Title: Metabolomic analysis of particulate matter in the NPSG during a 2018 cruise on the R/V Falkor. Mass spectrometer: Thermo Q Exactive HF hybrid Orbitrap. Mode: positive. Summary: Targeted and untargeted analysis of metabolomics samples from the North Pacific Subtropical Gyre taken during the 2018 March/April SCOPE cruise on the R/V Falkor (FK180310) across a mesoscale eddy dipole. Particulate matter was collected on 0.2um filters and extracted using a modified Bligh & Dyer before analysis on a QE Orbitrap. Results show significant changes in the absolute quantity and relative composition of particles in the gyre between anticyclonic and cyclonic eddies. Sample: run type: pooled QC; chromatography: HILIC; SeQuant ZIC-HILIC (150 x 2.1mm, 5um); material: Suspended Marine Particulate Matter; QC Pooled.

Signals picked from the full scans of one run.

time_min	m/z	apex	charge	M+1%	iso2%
2.12	228.159	6.0e4	-	-	-
2.12	127.112	5.0e4	-	-	-
2.13	171.102	2.3e5	-	-	-
2.13	179.107	2.0e5	-	-	-
2.13	177.128	7.7e4	-	-	-
2.13	225.123	5.9e4	-	-	-
2.13	149.133	5.3e4	-	-	-
2.13	275.149	5.3e4	-	-	-
2.13	173.117	4.9e4	-	-	-
2.13	297.132	4.7e4	-	-	-
2.13	295.190	4.3e4	-	-	-
2.13	335.190	4.2e4	-	-	-
2.13	337.206	4.2e4	-	-	-
2.13	158.027	4.1e4	-	-	-
2.13	311.148	4.0e4	-	-	-
2.15	119.086	1.7e5	-	-	-
2.15	123.117	1.6e5	-	-	-
2.15	243.123	1.5e5	-	-	-
2.15	213.149	9.7e4	-	-	-
2.15	253.191	7.8e4	-	-	-
2.15	163.075	6.5e4	-	-	-
2.15	316.176	6.5e4	-	-	-
2.15	267.121	5.7e4	-	-	-
2.15	158.118	5.6e4	-	-	-
2.15	192.102	5.1e4	-	-	-
2.15	308.207	4.7e4	-	-	-
2.15	167.143	4.6e4	-	-	-
2.15	167.154	4.3e4	-	-	-
2.15	150.121	4.1e4	-	-	-
2.15	438.270	4.1e4	-	-	-
2.16	181.026	9.7e4	-	-	-
2.16	283.115	6.3e4	-	-	-
2.16	346.186	4.9e4	-	-	-
2.16	110.105	4.2e4	-	-	-
2.16	394.208	4.0e4	-	-	-
2.16	300.181	3.9e4	-	-	-
2.18	165.091	2.2e5	-	-	-
2.18	210.160	2.0e5	-	-	-
2.18	227.175	1.1e5	-	-	-
2.18	161.096	7.7e4	-	-	-
